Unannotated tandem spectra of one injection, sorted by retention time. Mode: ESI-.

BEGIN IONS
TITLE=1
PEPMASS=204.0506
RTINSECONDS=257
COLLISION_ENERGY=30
45.9931 26
59.0121 90
59.0194 82
60.0172 45
61.9882 61
130.0901 100
END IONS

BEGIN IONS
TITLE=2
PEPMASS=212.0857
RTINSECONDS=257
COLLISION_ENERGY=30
130.0861 100
END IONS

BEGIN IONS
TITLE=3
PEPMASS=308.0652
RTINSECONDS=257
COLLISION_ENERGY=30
176.9695 29
230.0335 100
END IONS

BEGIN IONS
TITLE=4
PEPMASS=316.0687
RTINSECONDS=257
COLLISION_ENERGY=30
74.0253 86
176.6937 100
END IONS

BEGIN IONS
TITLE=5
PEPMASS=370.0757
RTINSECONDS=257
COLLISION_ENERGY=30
130.0866 67
288.0710 100
END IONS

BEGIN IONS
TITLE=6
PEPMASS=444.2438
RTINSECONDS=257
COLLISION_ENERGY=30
186.1227 40
212.1365 29
284.0137 20
414.2357 100
444.2410 17
END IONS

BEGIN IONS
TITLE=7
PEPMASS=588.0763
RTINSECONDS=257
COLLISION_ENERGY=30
217.0041 10
288.0757 8
446.0639 100
END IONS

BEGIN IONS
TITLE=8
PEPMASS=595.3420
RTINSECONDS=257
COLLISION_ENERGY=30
296.1631 5
595.3456 100
END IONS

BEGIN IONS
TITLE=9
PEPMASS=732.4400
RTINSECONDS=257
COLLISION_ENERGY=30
434.2533 19
732.4304 100
END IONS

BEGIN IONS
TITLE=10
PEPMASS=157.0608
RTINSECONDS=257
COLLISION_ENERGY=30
59.0149 100
END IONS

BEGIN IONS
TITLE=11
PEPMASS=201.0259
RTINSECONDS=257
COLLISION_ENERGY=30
59.0143 100
END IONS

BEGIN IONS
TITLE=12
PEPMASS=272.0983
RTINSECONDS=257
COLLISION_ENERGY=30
59.0148 5
61.9900 5
128.0753 3
130.0879 100
210.0591 8
212.0711 3
212.0828 5
END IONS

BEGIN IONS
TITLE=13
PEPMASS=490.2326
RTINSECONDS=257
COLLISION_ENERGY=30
126.0183 11
446.2045 100
446.2264 84
END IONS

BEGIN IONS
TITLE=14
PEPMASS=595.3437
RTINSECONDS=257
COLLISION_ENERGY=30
130.0863 10
412.2482 26
595.3458 100
END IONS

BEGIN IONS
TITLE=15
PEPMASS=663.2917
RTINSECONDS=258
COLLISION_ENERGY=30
152.9948 9
435.2511 51
663.2960 100
END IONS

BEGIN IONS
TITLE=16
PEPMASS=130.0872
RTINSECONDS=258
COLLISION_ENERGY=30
130.0887 100
END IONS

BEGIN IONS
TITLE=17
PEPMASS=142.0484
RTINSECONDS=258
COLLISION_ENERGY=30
59.0128 100
60.0184 80
END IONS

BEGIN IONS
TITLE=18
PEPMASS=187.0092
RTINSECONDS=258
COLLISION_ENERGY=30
59.0154 100
END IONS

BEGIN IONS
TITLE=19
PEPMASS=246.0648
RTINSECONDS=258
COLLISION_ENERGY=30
59.0120 31
98.9724 100
130.0858 50
142.9628 58
147.0429 39
226.0336 24
END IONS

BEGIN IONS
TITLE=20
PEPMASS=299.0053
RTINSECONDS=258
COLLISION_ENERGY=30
59.0138 100
156.9826 41
173.0125 73
216.9954 25
217.0107 7
239.0897 10
END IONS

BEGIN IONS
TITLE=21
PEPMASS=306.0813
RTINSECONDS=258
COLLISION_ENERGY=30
72.0101 16
147.0445 100
164.0756 94
END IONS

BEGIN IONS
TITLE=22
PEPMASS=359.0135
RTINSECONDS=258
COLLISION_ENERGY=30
59.0136 46
130.0862 4
156.9830 2
157.0341 4
173.0111 21
201.0244 29
217.0051 100
258.9561 2
END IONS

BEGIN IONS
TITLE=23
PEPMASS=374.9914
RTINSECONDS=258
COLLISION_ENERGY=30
59.0145 11
173.0108 23
174.9897 4
217.0034 100
END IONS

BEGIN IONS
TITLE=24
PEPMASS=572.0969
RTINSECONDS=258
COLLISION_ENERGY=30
430.0881 37
441.0758 100
END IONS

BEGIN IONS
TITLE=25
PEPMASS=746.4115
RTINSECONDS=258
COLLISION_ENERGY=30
746.4046 100
746.4256 59
END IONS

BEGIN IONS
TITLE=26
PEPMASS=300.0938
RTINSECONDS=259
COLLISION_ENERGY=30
171.0029 100
END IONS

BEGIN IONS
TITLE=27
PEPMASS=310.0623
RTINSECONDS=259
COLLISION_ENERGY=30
130.0842 25
232.0298 100
END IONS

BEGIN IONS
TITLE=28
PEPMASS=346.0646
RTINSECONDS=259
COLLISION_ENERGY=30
214.9733 51
242.9693 100
END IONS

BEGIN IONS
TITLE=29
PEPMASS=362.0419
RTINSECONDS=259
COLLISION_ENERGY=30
59.0160 81
160.0339 83
218.0087 78
230.9505 100
END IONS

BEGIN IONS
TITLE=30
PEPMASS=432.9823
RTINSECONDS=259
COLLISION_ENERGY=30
256.9874 100
372.9549 60
END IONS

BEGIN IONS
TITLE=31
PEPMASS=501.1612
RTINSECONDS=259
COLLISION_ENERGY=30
201.0256 30
217.0068 100
272.0955 18
359.0096 15
359.1545 10
412.8843 27
END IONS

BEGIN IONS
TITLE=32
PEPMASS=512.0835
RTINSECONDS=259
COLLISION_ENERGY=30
272.0990 58
288.0732 100
334.9630 43
430.0802 24
430.0937 98
END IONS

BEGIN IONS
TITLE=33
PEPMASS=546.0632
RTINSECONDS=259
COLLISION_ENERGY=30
332.9897 8
370.0668 100
414.9713 44
528.0530 20
END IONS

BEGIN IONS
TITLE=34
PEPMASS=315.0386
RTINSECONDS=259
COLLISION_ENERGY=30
59.0143 36
80.9656 14
173.0119 62
222.7726 93
222.9371 70
223.1735 47
225.0516 47
225.2583 82
226.0665 71
227.0078 71
248.9815 49
255.2425 100
315.0430 56
END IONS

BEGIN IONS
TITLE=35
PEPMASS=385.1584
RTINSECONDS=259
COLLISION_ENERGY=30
59.0156 14
147.0413 47
164.0704 100
END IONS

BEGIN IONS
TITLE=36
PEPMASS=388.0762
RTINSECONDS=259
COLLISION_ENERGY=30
130.0906 78
159.0105 35
174.9916 73
212.0707 100
212.0838 30
256.9796 22
282.0507 92
284.9766 58
370.0629 53
END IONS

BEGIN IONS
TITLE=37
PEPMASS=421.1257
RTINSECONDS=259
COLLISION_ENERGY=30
41.9998 78
155.0600 100
182.0392 72
END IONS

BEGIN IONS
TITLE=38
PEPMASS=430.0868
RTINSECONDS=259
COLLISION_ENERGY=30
130.0908 12
217.0061 41
272.0910 6
272.1060 3
288.0733 100
288.1055 3
386.1993 14
END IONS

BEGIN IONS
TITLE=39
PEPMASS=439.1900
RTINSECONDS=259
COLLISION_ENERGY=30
218.0999 100
END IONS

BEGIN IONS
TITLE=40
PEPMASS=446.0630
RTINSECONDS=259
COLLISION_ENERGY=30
130.0858 26
217.0020 45
217.0149 10
226.0432 3
288.0729 100
288.0833 29
END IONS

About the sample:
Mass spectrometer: ABI Sciex 6600 TripleTOF
Preparation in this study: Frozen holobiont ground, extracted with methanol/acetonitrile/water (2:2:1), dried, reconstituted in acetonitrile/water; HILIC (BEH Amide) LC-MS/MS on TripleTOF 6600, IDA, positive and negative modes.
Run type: pooled QC
Method: HILIC, negative mode
Sample: material: Holobiont; sample source: holobiont; chromatography: HILIC; ACQUITY UPLC BEH Amide (100 x 2.1mm,1.7um)
Title: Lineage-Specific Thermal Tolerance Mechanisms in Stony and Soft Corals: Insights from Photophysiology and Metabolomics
